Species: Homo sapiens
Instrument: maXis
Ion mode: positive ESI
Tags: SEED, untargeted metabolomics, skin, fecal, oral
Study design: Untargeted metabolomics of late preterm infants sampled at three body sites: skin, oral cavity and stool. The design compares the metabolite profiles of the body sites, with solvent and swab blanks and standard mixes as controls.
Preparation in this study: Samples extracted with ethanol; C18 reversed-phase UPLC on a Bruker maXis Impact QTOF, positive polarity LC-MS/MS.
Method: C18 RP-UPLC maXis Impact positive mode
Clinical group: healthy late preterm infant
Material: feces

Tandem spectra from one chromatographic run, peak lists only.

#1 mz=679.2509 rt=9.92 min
{"msms": [[243.0979, 2], [337.1049, 47], [338.1083, 11], [365.1354, 100], [366.1395, 23], [367.1405, 3], [538.5164, 3], [677.4678, 2]]}

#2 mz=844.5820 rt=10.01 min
{"msms": [[87.0444, 1], [99.0799, 1], [117.0907, 7], [157.1048, 3], [157.1215, 3], [175.1329, 4], [186.1256, 5], [215.1436, 3], [233.1740, 3], [235.1614, 1], [244.1653, 2], [273.1873, 1], [291.2159, 1], [313.1978, 2], [331.2108, 2], [332.2082, 1], [389.2503, 5], [390.2495, 1], [447.2897, 7], [448.2978, 1], [505.3364, 8], [506.3369, 2], [561.3572, 2], [563.3753, 6], [564.3824, 3], [620.4030, 1], [621.4200, 5], [622.4245, 3], [679.4631, 7], [680.4647, 3], [737.4959, 5], [738.5084, 2], [795.5448, 3], [796.5489, 1], [842.0978, 1], [844.5832, 100]]}

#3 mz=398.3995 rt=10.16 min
{"msms": [[95.0845, 53], [97.1010, 59], [107.0862, 69], [111.1180, 60], [121.1020, 47], [199.0241, 44], [268.3014, 60], [380.3880, 100], [398.3961, 85]]}

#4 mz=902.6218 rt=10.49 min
{"msms": [[99.0809, 2], [157.1026, 3], [186.1246, 5], [215.1481, 2], [273.1870, 2], [313.1964, 2], [389.2469, 1], [447.2867, 2], [505.3360, 7], [563.3778, 4], [621.4182, 2], [679.4596, 3], [737.4996, 4], [738.5093, 2], [795.5505, 2], [853.5872, 1], [900.6556, 1], [902.6255, 100]]}

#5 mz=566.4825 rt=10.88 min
{"msms": [[95.0868, 1], [115.9642, 1], [135.1146, 2], [184.0258, 2], [188.0240, 1], [190.0145, 2], [196.0274, 2], [198.0386, 2], [200.0178, 2], [202.0351, 3], [212.0551, 2], [214.0410, 3], [216.0281, 2], [216.0543, 3], [226.0699, 1], [230.0681, 2], [236.2360, 3], [252.2667, 10], [256.2602, 3], [262.2530, 12], [263.2543, 3], [264.2680, 100], [265.2719, 20], [266.2740, 2], [280.2629, 2], [282.2777, 16], [283.2834, 4], [336.1786, 1], [354.2077, 1], [392.2528, 2], [520.5090, 3], [528.5106, 2], [546.4186, 2], [546.5247, 2], [548.4198, 2], [566.4823, 3]]}

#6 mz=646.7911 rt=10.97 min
{"msms": [[115.0769, 33], [117.0921, 82], [155.0772, 35], [156.9901, 33], [157.1055, 31], [174.0717, 60], [175.1314, 46], [186.1239, 42], [203.0943, 49], [213.9312, 42], [231.9397, 31], [232.1135, 33], [233.1752, 31], [249.0633, 37], [254.9553, 32], [331.2093, 27], [337.1046, 100], [351.2195, 27], [371.2391, 36], [380.2447, 34], [380.7444, 28], [389.2525, 79], [409.2670, 75], [409.7696, 34], [438.2946, 70], [447.2940, 88], [467.3092, 48], [467.8072, 30], [496.3300, 44], [496.8344, 27], [505.3368, 77], [506.3366, 25], [563.3741, 82], [564.3815, 27], [621.4195, 77], [622.4243, 38]]}

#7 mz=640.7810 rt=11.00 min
{"msms": [[99.0803, 20], [115.0737, 22], [117.0909, 68], [157.1036, 19], [157.1222, 37], [174.0725, 21], [175.1321, 38], [186.1243, 36], [233.1753, 35], [313.1996, 20], [331.2085, 23], [342.2194, 23], [351.2269, 24], [371.2417, 21], [380.2481, 50], [380.7469, 33], [389.2521, 67], [409.2673, 48], [409.7725, 22], [438.2877, 66], [438.7885, 24], [447.2933, 100], [448.2976, 20], [467.3107, 39], [467.8144, 27], [496.3326, 42], [496.8293, 20], [505.3347, 61], [506.3354, 18], [525.3517, 32], [525.8524, 20], [554.3781, 19], [563.3754, 65], [564.3823, 22], [621.4173, 44], [622.4199, 17]]}

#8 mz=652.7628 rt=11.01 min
{"msms": [[117.0918, 9], [154.0581, 10], [155.0792, 18], [174.0723, 19], [175.0703, 18], [191.0215, 10], [203.0926, 21], [207.0148, 9], [209.0325, 16], [211.0244, 11], [232.1152, 37], [233.1124, 14], [247.0487, 16], [249.0636, 26], [251.0559, 10], [261.1343, 25], [289.0934, 9], [305.0859, 9], [307.1047, 22], [337.1055, 100], [338.1057, 17], [365.1461, 23], [367.1445, 9], [423.1923, 19], [447.2890, 11], [481.2283, 21], [483.2280, 8], [505.3362, 20], [539.2653, 16], [563.3821, 18], [597.3148, 12], [599.3063, 11], [621.4191, 25], [622.4224, 11], [649.1157, 11], [649.4427, 17]]}

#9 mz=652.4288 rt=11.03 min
{"msms": [[117.0907, 15], [155.0781, 14], [174.0721, 40], [175.0685, 18], [175.1324, 9], [203.0927, 24], [204.0919, 11], [207.0130, 9], [209.0292, 14], [211.0283, 9], [232.1139, 34], [233.1118, 13], [247.0474, 15], [249.0639, 23], [261.1350, 24], [305.0935, 9], [307.1043, 24], [309.0992, 10], [337.1044, 100], [338.1057, 16], [365.1476, 18], [367.1395, 9], [389.2499, 12], [423.1901, 18], [447.2982, 15], [481.2307, 10], [483.2253, 9], [505.3310, 18], [539.2724, 11], [541.2710, 10], [563.3754, 19], [597.3112, 15], [621.4206, 22], [648.7787, 31], [649.1126, 36], [649.4455, 24]]}

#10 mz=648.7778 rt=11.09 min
{"msms": [[87.0449, 6], [99.0829, 6], [117.0910, 6], [156.9907, 5], [174.0719, 13], [175.1328, 13], [203.0937, 8], [209.0321, 7], [231.9402, 5], [232.1143, 7], [233.1740, 6], [249.0621, 6], [307.1077, 5], [313.1940, 9], [337.1056, 46], [338.1094, 8], [365.1453, 5], [371.2393, 7], [380.2467, 10], [389.2528, 15], [409.2675, 12], [409.7772, 6], [438.2855, 10], [447.2929, 16], [448.2947, 5], [467.3055, 11], [467.8127, 6], [496.3304, 10], [505.3390, 14], [539.2687, 6], [563.3746, 16], [564.3939, 5], [597.3142, 5], [621.4200, 21], [622.4202, 6], [648.7761, 100]]}

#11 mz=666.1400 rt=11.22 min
{"msms": [[99.0806, 25], [115.0749, 23], [117.0911, 71], [157.1035, 42], [157.1209, 35], [175.1319, 64], [186.1240, 41], [203.0909, 25], [215.1457, 24], [233.1752, 37], [261.1357, 21], [313.1999, 32], [331.2071, 26], [351.2276, 28], [371.2431, 29], [380.2443, 30], [380.7468, 23], [389.2499, 89], [409.2667, 72], [409.7648, 34], [438.2896, 74], [438.7909, 27], [447.2919, 100], [448.2988, 23], [467.3121, 42], [467.8101, 37], [496.3333, 38], [505.3328, 91], [525.3516, 31], [525.8535, 30], [554.3764, 40], [563.3768, 82], [564.3816, 21], [621.4193, 98], [622.4226, 35], [663.4576, 23]]}

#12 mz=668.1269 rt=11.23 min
{"msms": [[115.0743, 5], [117.0911, 8], [157.1224, 4], [174.0725, 6], [175.0705, 4], [175.1343, 8], [186.1250, 7], [203.0950, 5], [249.0647, 5], [261.1338, 4], [313.1990, 4], [331.2109, 6], [351.2248, 7], [371.2411, 5], [380.2501, 10], [380.7487, 6], [389.2509, 15], [409.2692, 14], [409.7740, 6], [438.2885, 17], [438.7933, 8], [447.2957, 15], [448.2969, 6], [467.3096, 13], [467.8120, 7], [496.3299, 10], [496.8290, 5], [505.3367, 13], [506.3361, 5], [525.3508, 7], [554.3706, 5], [563.3761, 13], [564.3763, 4], [621.4158, 15], [622.4287, 6], [668.1265, 100]]}

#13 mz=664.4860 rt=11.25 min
{"msms": [[115.0751, 19], [117.0913, 79], [157.1195, 36], [175.1328, 67], [186.1240, 45], [203.0931, 25], [215.1454, 22], [232.1139, 25], [233.1758, 29], [313.1995, 26], [331.2102, 32], [351.2245, 31], [371.2418, 39], [380.2466, 58], [380.7500, 30], [389.2505, 85], [390.2527, 19], [409.2682, 66], [409.7676, 32], [438.2864, 77], [438.7919, 65], [439.2867, 19], [447.2927, 100], [448.2974, 40], [467.3088, 63], [467.8087, 36], [496.3304, 53], [496.8345, 23], [505.3323, 82], [506.3392, 29], [525.3469, 23], [525.8544, 23], [554.3764, 31], [563.3724, 71], [621.4182, 59], [622.4225, 35]]}

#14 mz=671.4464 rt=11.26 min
{"msms": [[115.0741, 3], [117.0903, 4], [155.0784, 4], [174.0730, 7], [191.0203, 3], [203.0940, 10], [204.0901, 3], [209.0324, 6], [232.1154, 10], [233.1116, 6], [247.0441, 6], [249.0649, 8], [251.0576, 5], [261.1353, 8], [307.1039, 10], [365.1454, 5], [389.2499, 4], [423.1836, 5], [447.2946, 3], [481.2325, 5], [483.2339, 3], [505.3363, 5], [539.2696, 4], [563.3738, 6], [564.3813, 3], [597.3187, 5], [599.3023, 4], [621.4183, 7], [655.3572, 5], [667.4601, 4], [667.7912, 73], [668.1255, 100], [668.4608, 59], [668.7955, 20], [669.1336, 8], [669.4603, 3]]}

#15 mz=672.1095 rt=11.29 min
{"msms": [[99.0796, 16], [117.0916, 15], [155.0804, 20], [174.0709, 48], [175.0713, 31], [175.1319, 12], [183.0776, 13], [203.0928, 55], [204.0880, 20], [209.0308, 20], [232.1124, 36], [247.0463, 23], [249.0618, 43], [251.0587, 12], [261.1338, 33], [289.0932, 15], [290.1559, 20], [291.1542, 14], [305.0885, 20], [307.1026, 28], [365.1483, 25], [389.2473, 22], [423.1880, 25], [447.2940, 30], [481.2304, 22], [505.3359, 26], [539.2692, 21], [563.3765, 35], [597.3052, 21], [598.3165, 12], [621.4129, 41], [655.3575, 27], [668.1314, 22], [668.4614, 100], [668.7962, 77], [669.1268, 36]]}

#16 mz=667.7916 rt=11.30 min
{"msms": [[99.0798, 4], [117.0907, 7], [157.1030, 4], [174.0744, 3], [175.1337, 6], [186.1242, 4], [203.0939, 3], [215.1432, 3], [232.1137, 4], [233.1751, 3], [261.1370, 3], [313.1981, 4], [331.2076, 3], [351.2270, 3], [371.2394, 3], [380.2448, 6], [389.2508, 11], [409.2659, 7], [409.7703, 3], [429.2838, 3], [438.2869, 8], [438.7902, 4], [447.2920, 13], [448.2971, 3], [467.3116, 8], [496.3297, 5], [496.8315, 4], [505.3364, 11], [506.3374, 2], [525.3502, 4], [554.3740, 3], [563.3772, 9], [564.3781, 3], [621.4160, 9], [622.4219, 3], [667.7916, 100]]}

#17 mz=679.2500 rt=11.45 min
{"msms": [[115.0766, 2], [117.0898, 3], [157.1026, 4], [157.1217, 4], [175.1326, 5], [244.1693, 2], [337.1043, 45], [338.1081, 10], [351.2302, 3], [365.1360, 100], [366.1387, 27], [367.1394, 4], [371.2446, 4], [389.2464, 5], [409.2697, 3], [437.2762, 2], [438.2879, 6], [438.7869, 4], [447.2911, 8], [467.3095, 5], [467.8040, 2], [496.2660, 2], [496.3329, 3], [496.8344, 3], [503.3127, 2], [505.3372, 7], [525.3550, 2], [551.3279, 4], [561.3634, 3], [563.3791, 4], [607.3867, 2], [621.4222, 4], [663.4668, 2], [676.7938, 4], [677.1171, 4], [677.4621, 5]]}

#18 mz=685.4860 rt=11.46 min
{"msms": [[99.0815, 40], [117.0902, 62], [155.0759, 27], [157.1040, 45], [157.1189, 45], [175.1331, 49], [186.1251, 34], [233.1753, 39], [313.1966, 42], [331.2104, 57], [342.2224, 32], [380.2540, 28], [389.2511, 78], [409.2636, 88], [429.2729, 29], [438.2872, 70], [438.7960, 29], [439.2905, 25], [445.2805, 39], [447.2891, 74], [466.3039, 25], [467.3084, 55], [467.8089, 42], [496.3324, 85], [496.8306, 33], [503.3194, 42], [505.3329, 72], [525.3468, 55], [554.3768, 23], [563.3793, 100], [583.4016, 34], [621.4173, 100], [622.4260, 35], [679.4633, 94], [680.4654, 30]]}

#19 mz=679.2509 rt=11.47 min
{"msms": [[87.0445, 2], [99.0819, 3], [115.9637, 2], [117.0899, 8], [157.1187, 3], [175.1339, 6], [186.1227, 2], [233.1751, 5], [337.1044, 42], [338.1113, 8], [339.1119, 2], [342.2173, 2], [351.2214, 2], [365.1359, 100], [366.1387, 27], [367.1471, 4], [380.2520, 4], [389.2509, 7], [409.2663, 4], [409.7684, 5], [438.2873, 4], [438.7916, 3], [445.2785, 2], [447.2987, 7], [467.3149, 5], [467.8067, 2], [496.3283, 4], [505.3343, 7], [525.3520, 7], [545.3708, 3], [551.3246, 2], [563.3805, 6], [621.4192, 6], [676.7836, 3], [677.1173, 3], [677.4587, 5]]}

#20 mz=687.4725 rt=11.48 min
{"msms": [[81.0330, 4], [117.0902, 7], [157.1221, 4], [175.1343, 7], [186.1230, 6], [313.1992, 6], [331.2093, 8], [342.2223, 4], [351.2265, 7], [371.2428, 4], [380.2479, 8], [389.2513, 11], [409.2661, 12], [409.7688, 8], [438.2895, 13], [438.7935, 5], [447.2915, 14], [448.2913, 4], [467.3095, 11], [467.8077, 5], [468.3144, 5], [496.3318, 5], [505.3329, 14], [506.3355, 8], [525.3546, 5], [554.3756, 7], [554.8790, 4], [563.3751, 11], [564.3802, 6], [583.3939, 5], [621.4164, 16], [622.4213, 6], [679.4649, 17], [680.4661, 5], [685.4369, 14], [687.4741, 100]]}

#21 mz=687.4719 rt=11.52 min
{"msms": [[99.0805, 3], [117.0900, 10], [175.1328, 6], [186.1238, 8], [233.1732, 6], [313.2001, 5], [331.2106, 5], [351.2238, 6], [371.2384, 5], [380.2472, 8], [380.7457, 4], [389.2503, 10], [409.2657, 13], [409.7703, 8], [438.2898, 13], [438.7885, 7], [447.2918, 17], [448.3003, 3], [467.3080, 11], [467.8080, 7], [496.3301, 11], [496.8309, 4], [505.3336, 12], [506.3373, 5], [525.3500, 7], [525.8557, 5], [554.3726, 6], [554.8714, 4], [563.3733, 9], [564.3814, 5], [621.4183, 13], [622.4213, 5], [679.4623, 17], [680.4686, 8], [685.4270, 4], [687.4731, 100]]}

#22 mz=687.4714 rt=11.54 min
{"msms": [[99.0814, 7], [117.0905, 11], [157.1047, 4], [157.1201, 5], [175.1334, 9], [186.1242, 6], [233.1738, 5], [273.1866, 4], [313.1970, 6], [351.2272, 7], [371.2400, 5], [380.2456, 9], [380.7464, 5], [389.2510, 14], [409.2682, 13], [409.7684, 6], [429.2839, 4], [438.2884, 16], [438.7908, 7], [447.2933, 17], [448.2943, 4], [467.3100, 11], [467.8129, 7], [487.3238, 4], [496.3298, 9], [496.8305, 5], [505.3368, 11], [525.3514, 6], [525.8480, 5], [554.3702, 5], [563.3777, 13], [621.4148, 12], [622.4235, 6], [679.4601, 16], [680.4606, 5], [687.4707, 100]]}

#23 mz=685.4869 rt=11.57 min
{"msms": [[99.0798, 23], [115.0751, 28], [117.0908, 79], [157.1040, 31], [157.1222, 22], [175.1331, 46], [186.1235, 42], [233.1749, 37], [313.1985, 27], [331.2123, 24], [351.2255, 27], [371.2408, 20], [380.2472, 58], [380.7438, 23], [389.2513, 61], [409.2656, 76], [409.7688, 31], [438.2888, 68], [438.7935, 29], [447.2939, 100], [448.2970, 28], [467.3076, 57], [467.8121, 40], [496.3291, 57], [496.8327, 25], [505.3341, 93], [506.3383, 25], [525.3513, 41], [525.8506, 19], [554.3687, 35], [563.3773, 75], [564.3762, 20], [621.4153, 63], [622.4234, 24], [679.4603, 92], [680.4624, 28]]}

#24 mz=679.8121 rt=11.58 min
{"msms": [[99.0802, 7], [115.0746, 7], [117.0907, 29], [157.1042, 6], [157.1230, 11], [175.1330, 22], [186.1254, 9], [215.1470, 6], [233.1762, 7], [313.1983, 11], [331.2089, 7], [337.1040, 44], [338.1084, 13], [351.2248, 6], [365.1357, 100], [366.1390, 24], [371.2422, 6], [380.2462, 16], [380.7475, 7], [389.2511, 26], [409.2670, 24], [409.7694, 12], [437.2823, 6], [438.2888, 26], [438.7893, 8], [447.2921, 40], [467.3090, 16], [467.8095, 12], [496.3296, 20], [496.8313, 8], [505.3351, 26], [525.3484, 12], [554.3644, 7], [563.3760, 19], [603.4124, 6], [621.4182, 19]]}

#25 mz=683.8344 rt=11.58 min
{"msms": [[99.0812, 32], [117.0908, 63], [157.1036, 27], [157.1242, 33], [175.1323, 56], [186.1226, 39], [233.1737, 30], [313.1984, 37], [331.2136, 32], [365.1362, 27], [366.1403, 31], [371.2424, 39], [380.2480, 74], [380.7465, 29], [389.2502, 85], [409.2673, 69], [409.7703, 37], [438.2889, 99], [438.7892, 55], [447.2948, 97], [448.2964, 30], [467.3101, 85], [467.8099, 43], [496.3315, 63], [496.8312, 48], [505.3352, 100], [506.3368, 32], [525.3484, 59], [525.8517, 32], [554.8722, 30], [563.3766, 86], [564.3775, 28], [621.4197, 81], [622.4214, 26], [679.4581, 99], [680.4611, 24]]}

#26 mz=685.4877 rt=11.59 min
{"msms": [[117.0908, 61], [157.1030, 21], [157.1245, 22], [175.1321, 56], [186.1244, 29], [233.1737, 23], [313.2000, 31], [331.2093, 22], [342.2184, 20], [351.2256, 26], [371.2410, 27], [380.2474, 41], [380.7493, 22], [389.2510, 69], [409.2686, 67], [409.7704, 31], [438.2878, 65], [438.7891, 23], [439.2899, 18], [447.2926, 100], [448.2946, 23], [467.3092, 72], [467.8131, 33], [496.3308, 46], [496.8348, 20], [505.3347, 81], [525.3528, 44], [525.8518, 19], [554.3760, 23], [563.3774, 72], [564.3767, 19], [583.3937, 19], [621.4191, 63], [622.4249, 25], [679.4603, 80], [680.4644, 36]]}

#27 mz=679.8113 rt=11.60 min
{"msms": [[99.0805, 9], [117.0903, 31], [157.1052, 15], [157.1221, 15], [175.1325, 23], [186.1243, 13], [233.1770, 17], [313.1981, 13], [322.2066, 8], [331.2073, 8], [337.1062, 45], [338.1083, 12], [351.2262, 10], [365.1354, 100], [366.1400, 23], [371.2426, 12], [380.2476, 18], [380.7485, 7], [389.2520, 24], [409.2722, 23], [409.7732, 12], [438.2895, 21], [438.7938, 12], [447.2926, 28], [448.2956, 9], [467.3100, 28], [467.8107, 8], [496.3362, 16], [496.8318, 9], [505.3381, 26], [506.3326, 7], [525.3531, 14], [554.3710, 8], [563.3789, 22], [564.3829, 9], [621.4183, 24]]}

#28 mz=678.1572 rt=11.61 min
{"msms": [[99.0801, 8], [108.0880, 5], [115.0757, 9], [117.0907, 17], [157.1034, 7], [157.1207, 12], [175.1326, 25], [186.1239, 8], [233.1753, 11], [244.1674, 8], [313.1996, 14], [331.2108, 6], [337.1067, 57], [338.1065, 10], [351.2258, 14], [365.1361, 100], [366.1399, 24], [371.2421, 9], [380.2454, 20], [389.2488, 19], [409.2684, 19], [409.7683, 8], [438.2882, 23], [438.7937, 17], [447.2906, 25], [448.2955, 9], [467.3084, 20], [467.8120, 11], [496.3328, 21], [496.8313, 12], [505.3363, 27], [525.3538, 10], [554.3766, 10], [563.3759, 17], [621.4192, 17], [622.4207, 6]]}

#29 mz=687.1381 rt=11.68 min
{"msms": [[99.0800, 2], [117.0907, 5], [157.1041, 4], [157.1209, 3], [175.1331, 4], [186.1237, 4], [233.1748, 3], [313.1989, 3], [331.2095, 2], [351.2231, 4], [371.2414, 3], [380.2469, 6], [380.7480, 3], [389.2507, 8], [409.2669, 8], [409.7705, 3], [438.2895, 9], [438.7915, 4], [447.2939, 11], [448.2968, 2], [467.3103, 9], [467.8107, 4], [496.3299, 4], [496.8324, 3], [505.3346, 8], [506.3358, 3], [525.3477, 4], [525.8512, 2], [563.3753, 7], [564.3788, 2], [583.3931, 2], [621.4197, 7], [622.4207, 3], [679.4646, 10], [680.4701, 3], [687.1378, 100]]}

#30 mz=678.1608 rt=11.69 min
{"msms": [[81.0312, 4], [99.0811, 8], [108.0864, 7], [115.0771, 6], [117.0924, 14], [157.1046, 8], [175.1306, 9], [186.1220, 5], [215.1463, 4], [233.1768, 5], [337.1051, 45], [338.1084, 11], [342.2092, 4], [351.2260, 6], [365.1350, 100], [366.1393, 12], [371.2460, 6], [380.2448, 8], [389.2516, 17], [409.2663, 15], [409.7671, 5], [429.2794, 5], [438.2854, 16], [438.7914, 9], [447.2936, 19], [448.2940, 5], [467.3073, 16], [467.8147, 7], [496.3329, 11], [496.8254, 6], [505.3341, 10], [525.3513, 8], [554.8749, 5], [563.3794, 6], [583.3944, 7], [621.4120, 4]]}

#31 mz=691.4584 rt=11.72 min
{"msms": [[87.0424, 6], [99.0839, 6], [115.9658, 7], [174.0727, 7], [203.0936, 17], [204.0890, 7], [211.0288, 7], [232.1171, 8], [247.0493, 8], [249.0630, 10], [251.0582, 7], [262.1286, 10], [289.0940, 6], [290.1505, 8], [307.0985, 8], [309.1007, 6], [365.1400, 11], [389.2525, 8], [423.1775, 7], [447.2932, 9], [481.2335, 8], [505.3342, 14], [506.3364, 6], [539.2673, 7], [563.3819, 12], [564.3754, 6], [597.3158, 6], [621.4219, 10], [679.4610, 12], [680.4633, 6], [687.1377, 11], [687.4713, 17], [687.8079, 100], [688.1429, 56], [688.4756, 28], [688.8141, 7]]}

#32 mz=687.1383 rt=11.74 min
{"msms": [[99.0808, 2], [117.0910, 4], [157.1027, 3], [157.1236, 2], [175.1315, 6], [186.1243, 2], [233.1756, 3], [313.1974, 2], [331.2072, 3], [342.2187, 2], [351.2255, 4], [380.2455, 5], [380.7449, 2], [389.2489, 5], [409.2667, 7], [409.7706, 3], [438.2887, 9], [438.7885, 4], [447.2923, 8], [448.3001, 3], [467.3097, 8], [467.8144, 2], [495.3251, 2], [496.3305, 5], [496.8327, 2], [505.3322, 7], [525.3497, 2], [525.8539, 3], [554.3711, 3], [563.3783, 7], [583.3921, 2], [621.4203, 7], [622.4195, 2], [679.4565, 8], [680.4677, 3], [687.1370, 100]]}

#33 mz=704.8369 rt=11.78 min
{"msms": [[99.0814, 4], [108.0849, 4], [115.0754, 6], [117.0906, 10], [157.1227, 6], [175.1334, 6], [186.1239, 7], [203.0905, 4], [313.2068, 4], [322.2031, 4], [351.2232, 3], [365.1352, 100], [366.1393, 18], [380.2469, 6], [380.7489, 5], [389.2513, 8], [409.2693, 13], [409.7697, 5], [429.2828, 4], [437.2858, 5], [438.2917, 11], [438.7928, 4], [445.2760, 4], [447.2949, 9], [466.3041, 4], [467.3110, 10], [496.3300, 8], [505.3351, 11], [525.3542, 7], [525.8510, 6], [554.8816, 4], [563.3824, 14], [621.4227, 7], [622.4270, 5], [679.4656, 9], [680.4726, 4]]}

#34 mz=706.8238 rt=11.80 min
{"msms": [[117.0911, 10], [157.1045, 4], [175.1319, 7], [186.1254, 5], [351.2249, 9], [365.1354, 100], [366.1392, 25], [371.2412, 6], [380.2460, 8], [380.7530, 4], [389.2532, 8], [409.2680, 11], [437.2798, 5], [438.2925, 12], [438.7904, 7], [447.2929, 17], [448.2978, 6], [467.3130, 11], [467.8084, 6], [468.3053, 5], [496.3293, 7], [496.8358, 5], [503.3190, 5], [505.3367, 12], [525.3558, 7], [525.8589, 5], [554.3726, 6], [563.3710, 12], [583.3918, 4], [583.9001, 4], [612.4176, 7], [621.4260, 11], [622.4250, 4], [679.4590, 12], [680.4661, 5], [706.8199, 94]]}

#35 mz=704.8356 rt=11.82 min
{"msms": [[99.0804, 8], [115.0760, 10], [117.0909, 19], [175.1327, 15], [186.1240, 13], [233.1753, 9], [244.1656, 9], [313.1961, 8], [351.2290, 12], [365.1365, 100], [366.1418, 16], [371.2393, 8], [380.2481, 12], [380.7481, 10], [389.2508, 21], [409.2685, 17], [409.7711, 10], [438.2876, 28], [438.7924, 10], [447.2925, 23], [448.2963, 12], [467.3061, 21], [467.8141, 8], [496.3320, 20], [496.8348, 11], [505.3321, 21], [506.3351, 7], [525.3502, 15], [525.8538, 7], [554.3779, 9], [563.3777, 22], [564.3802, 9], [621.4164, 18], [622.4177, 11], [679.4609, 25], [680.4553, 11]]}

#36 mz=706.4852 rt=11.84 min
{"msms": [[99.0787, 2], [117.0912, 5], [157.1029, 2], [157.1221, 2], [186.1234, 2], [215.1438, 2], [233.1753, 3], [273.1872, 2], [313.1984, 3], [351.2231, 3], [365.1364, 29], [366.1394, 6], [371.2379, 3], [380.2474, 5], [380.7470, 2], [389.2515, 7], [409.2669, 6], [429.2840, 2], [438.2885, 6], [438.7901, 5], [447.2914, 7], [467.3095, 7], [467.8129, 3], [496.3319, 6], [496.8335, 2], [505.3345, 5], [525.3472, 5], [525.8566, 3], [554.3751, 3], [554.8774, 2], [563.3749, 6], [583.3917, 2], [621.4203, 6], [679.4614, 6], [680.4647, 3], [706.4867, 100]]}

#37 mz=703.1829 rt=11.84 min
{"msms": [[115.0743, 11], [117.0916, 41], [157.1034, 12], [157.1214, 12], [175.1340, 26], [186.1246, 21], [233.1747, 19], [313.1989, 23], [322.2035, 16], [351.2249, 16], [365.1361, 100], [371.2423, 15], [380.2457, 27], [380.7473, 12], [389.2503, 30], [409.2676, 40], [409.7692, 19], [438.2890, 44], [438.7895, 24], [447.2924, 49], [467.3089, 38], [467.8134, 26], [496.3322, 34], [496.8343, 19], [505.3334, 35], [506.3391, 17], [525.3541, 27], [525.8541, 18], [554.3732, 20], [563.3770, 33], [583.3965, 11], [583.8957, 11], [621.4196, 31], [622.4206, 14], [679.4587, 43], [680.4680, 11]]}

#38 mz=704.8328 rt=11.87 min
{"msms": [[99.0805, 10], [117.0916, 30], [157.1032, 11], [157.1200, 11], [175.1326, 22], [186.1221, 15], [215.1466, 9], [233.1754, 13], [313.1997, 20], [331.2085, 11], [351.2256, 17], [365.1362, 100], [366.1408, 11], [371.2394, 15], [380.2468, 18], [389.2521, 23], [409.2688, 35], [409.7689, 16], [438.2874, 28], [438.7860, 12], [447.2922, 36], [448.3001, 16], [467.3114, 34], [467.8143, 20], [496.3326, 35], [496.8327, 14], [505.3365, 27], [525.3526, 17], [525.8569, 13], [554.3740, 14], [554.8735, 12], [563.3794, 31], [583.3965, 13], [621.4186, 28], [679.4625, 30], [680.4617, 9]]}

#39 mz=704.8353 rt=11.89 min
{"msms": [[99.0819, 13], [115.0754, 16], [117.0907, 42], [157.1034, 20], [157.1222, 13], [175.1326, 26], [186.1237, 13], [215.1444, 13], [233.1736, 22], [313.1968, 19], [351.2271, 18], [365.1352, 100], [366.1388, 15], [380.2459, 34], [380.7473, 14], [389.2511, 36], [409.2672, 39], [409.7693, 17], [438.2892, 47], [438.7914, 27], [447.2933, 55], [448.2921, 16], [467.3098, 47], [467.8119, 28], [496.3325, 32], [496.8322, 21], [505.3348, 41], [525.3503, 23], [525.8558, 18], [554.3750, 25], [554.8746, 13], [563.3761, 39], [583.3941, 16], [621.4213, 40], [679.4648, 44], [680.4674, 19]]}

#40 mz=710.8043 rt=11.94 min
{"msms": [[99.0786, 2], [115.0737, 3], [174.0742, 2], [175.0730, 3], [203.0928, 4], [232.1159, 3], [247.0538, 2], [249.0655, 2], [307.1046, 4], [365.1360, 58], [366.1397, 16], [367.1400, 6], [389.2519, 3], [423.1826, 2], [447.2973, 3], [505.3412, 3], [539.2678, 2], [563.3746, 4], [597.2958, 2], [621.4166, 3], [622.4282, 2], [679.4618, 7], [680.4745, 3], [706.4869, 3], [706.6642, 2], [706.8240, 24], [707.1570, 100], [707.2466, 2], [707.3718, 2], [707.4880, 61], [707.5792, 6], [707.8240, 23], [708.1682, 11], [708.4999, 2], [708.5803, 3], [710.8070, 4]]}
